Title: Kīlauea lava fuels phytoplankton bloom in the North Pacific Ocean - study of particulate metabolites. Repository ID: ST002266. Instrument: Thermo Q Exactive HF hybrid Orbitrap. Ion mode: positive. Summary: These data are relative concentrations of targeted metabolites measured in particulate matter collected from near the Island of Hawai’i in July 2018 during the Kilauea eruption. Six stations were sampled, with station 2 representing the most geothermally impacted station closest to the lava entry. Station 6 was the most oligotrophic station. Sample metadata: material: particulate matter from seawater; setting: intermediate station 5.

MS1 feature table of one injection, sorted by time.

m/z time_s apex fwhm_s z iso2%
190.050 355 3.6e4 90 - -
197.020 356 3.7e4 3 - -
188.563 356 2.2e5 3 - -
94.546 356 1.3e5 5 - -
99.988 356 3.5e4 175 - -
297.188 356 6.4e5 4 1 5
228.132 356 6.3e4 3 - -
141.984 356 6.1e4 2 - -
245.159 356 6.0e4 3 - -
111.021 357 6.9e5 3 - -
533.069 357 2.3e5 3 1 50
222.606 357 6.0e4 8 - -
181.090 357 4.1e4 5 - -
531.072 357 1.7e5 3 1 -
550.095 357 4.7e4 3 - -
548.098 357 4.3e4 2 - -
428.175 357 3.5e4 2 - -
442.259 357 3.3e5 3 1 -
191.978 357 3.5e4 6 - -
306.525 358 3.4e4 2 - -
156.991 358 2.8e5 4 - -
111.522 358 7.5e4 7 - -
112.037 358 4.5e4 6 - -
273.207 358 8.0e4 7 - -
141.983 358 6.8e4 6 - -
295.238 358 6.5e4 3 - -
362.254 358 3.9e4 3 - -
99.014 359 4.0e4 3 - -
214.986 359 3.8e4 4 - -
95.050 359 5.1e5 4 - -
453.344 359 8.7e4 3 1 -
149.023 359 2.3e5 22 - -
111.021 360 7.0e5 3 - -
227.128 360 3.7e4 2 - -
120.024 361 1.4e5 3 - -
111.522 361 6.5e4 3 - -
180.544 361 3.5e4 78 - -
94.546 361 1.5e5 9 - -
220.133 361 4.4e4 2 - -
190.983 361 3.9e4 10 - -
430.191 361 1.3e5 3 1 -
99.014 361 4.4e4 3 - -
111.021 363 7.2e5 3 - -
265.123 363 6.0e4 3 - -
258.170 363 3.9e4 2 - -
197.020 363 3.6e4 3 - -
207.124 364 9.6e4 4 - -
218.111 364 9.4e4 3 1 -
214.986 364 4.1e4 6 - -
264.117 364 4.0e5 3 1 -
440.241 364 3.5e4 5 - -
309.175 364 5.7e4 3 - -
111.021 365 6.5e5 2 - -
94.546 365 1.2e5 4 - -
197.020 365 4.2e4 4 - -
99.014 365 4.1e4 5 - -
222.608 365 5.5e4 11 - -
156.991 366 2.7e5 7 - -
141.984 366 7.7e4 9 - -
169.009 367 5.8e4 37 - -
169.122 367 3.4e4 70 - -
111.021 368 6.6e5 4 - -
188.563 368 2.3e5 2 - -
102.092 369 7.4e4 3 - -
94.546 369 1.5e5 8 - -
95.050 369 4.7e5 3 - -
197.020 369 3.5e4 3 - -
102.042 370 5.3e4 20 - -
123.046 370 1.8e5 25 - -
397.189 370 4.1e4 2 - -
111.021 371 6.2e5 3 - -
111.522 371 6.9e4 11 - -
95.050 372 4.3e5 3 - -
90.009 372 3.7e4 6 - -
156.991 372 2.9e5 6 - -
304.690 372 3.5e4 9 - -
141.983 372 6.4e4 4 - -
272.199 373 4.6e4 6 2 -
553.250 373 3.8e4 2 - -
102.043 373 3.8e4 4 - -
94.546 373 1.5e5 6 - -
236.165 374 1.3e5 3 - -
276.933 374 3.4e4 84 - -
218.157 374 2.5e5 32 - -
188.563 374 2.1e5 1 - -
99.014 374 3.5e4 5 - -
172.038 375 3.7e4 43 - -
111.021 375 6.1e5 2 - -
467.283 375 7.1e4 3 - -
197.020 375 4.9e4 3 - -
102.092 376 7.7e4 6 - -
157.987 376 3.9e4 78 - -
120.024 376 1.5e5 33 - -
111.021 377 7.6e5 5 - -
197.020 377 4.0e4 5 - -
141.983 377 5.6e4 2 - -
209.077 379 9.0e4 12 - -
188.563 379 2.6e5 5 - -
102.092 379 8.2e4 4 - -
361.197 379 7.2e4 2 - -
139.112 379 6.4e4 3 - -
203.128 379 6.3e4 4 - -
162.068 379 6.2e4 2 - -
360.191 379 5.0e4 2 - -
282.101 379 4.5e4 2 - -
95.050 380 4.8e5 3 - -
156.991 380 3.1e5 6 - -
323.128 380 6.6e4 3 - -
182.581 380 4.5e4 3 - -
359.184 380 4.1e4 2 - -
218.157 380 2.8e5 28 - -
141.984 380 6.3e4 4 - -
178.099 380 5.1e4 3 - -
102.042 380 4.8e4 5 - -
149.023 380 2.4e5 12 - -
240.139 380 5.2e4 53 - -
111.522 381 7.0e4 14 - -
200.033 381 3.7e4 174 - -
95.050 382 5.3e5 2 - -
111.021 382 8.0e5 3 - -
152.143 382 7.6e4 2 - -
198.149 382 6.6e5 3 1 -
216.159 382 3.9e5 2 1 -
170.154 382 1.1e5 2 - -
261.217 382 7.0e4 3 - -
201.146 382 6.7e4 54 - -
141.983 382 6.6e4 4 - -
135.117 382 3.6e4 6 - -
219.160 382 3.4e4 60 - -
296.141 383 6.5e4 2 - -
238.141 383 5.7e4 2 - -
153.127 383 4.4e4 5 - -
95.050 383 4.6e5 3 - -
180.544 383 3.8e4 6 - -
188.563 383 2.5e5 6 - -
214.986 384 4.1e4 20 - -
111.021 384 7.4e5 2 - -
156.991 384 2.9e5 3 - -
101.985 384 1.0e5 382 - -
195.993 385 1.6e5 594 - -
123.046 385 1.5e5 2 - -
197.020 385 4.5e4 3 - -
102.043 385 3.4e4 4 - -
202.143 385 5.8e4 56 - -
222.605 386 6.2e4 12 - -
279.030 386 3.6e4 10 - -
156.991 386 2.9e5 1 - -
235.169 387 4.7e4 41 - -
111.021 387 6.9e5 3 - -
94.546 387 1.6e5 14 - -
90.009 387 3.6e4 12 - -
99.014 387 4.0e4 3 - -
167.548 388 1.0e5 69 - -
623.007 388 5.9e4 2 - -
625.004 388 6.5e4 3 - -
169.086 388 3.6e4 11 - -
111.021 388 7.2e5 4 - -
156.991 388 2.7e5 2 - -
188.563 389 2.3e5 9 - -
94.547 389 1.5e5 13 - -
197.020 389 4.4e4 5 - -
99.014 389 4.0e4 1 - -
177.091 389 3.6e4 3 - -
201.150 390 1.4e5 60 - -
156.991 390 3.0e5 2 - -
94.546 390 1.8e5 5 - -
209.077 390 7.4e4 6 - -
99.014 391 4.3e4 6 - -
304.248 391 4.2e4 22 - -
201.130 391 1.1e5 56 - -
171.138 391 3.4e4 4 - -
153.127 391 4.3e4 6 - -
125.045 391 3.7e4 5 - -
202.180 392 6.2e4 3 - -
112.037 392 4.6e4 54 - -
341.243 393 1.2e5 3 1 -
102.042 393 5.3e4 13 - -
141.984 393 7.2e4 10 - -
111.021 393 6.4e5 3 - -
197.020 394 4.7e4 8 - -
340.190 394 5.0e4 2 - -
173.960 395 3.8e4 69 - -
111.021 395 7.1e5 1 - -
111.522 395 8.0e4 10 - -
101.769 396 3.7e4 26 - -
111.021 396 7.0e5 2 - -
141.983 397 5.7e4 5 - -
102.042 397 5.1e4 7 - -
111.021 397 7.0e5 4 - -
188.563 397 2.2e5 1 2 -
243.159 398 3.5e4 2 - -
156.991 398 2.9e5 2 - -
197.020 398 5.2e4 7 - -
169.009 398 6.4e4 34 - -
209.201 398 4.7e4 29 - -
282.150 398 3.7e4 2 - -
265.123 399 1.6e5 3 1 -
181.102 399 5.8e4 4 - -
169.017 400 5.0e4 19 - -
156.991 401 3.0e5 3 - -
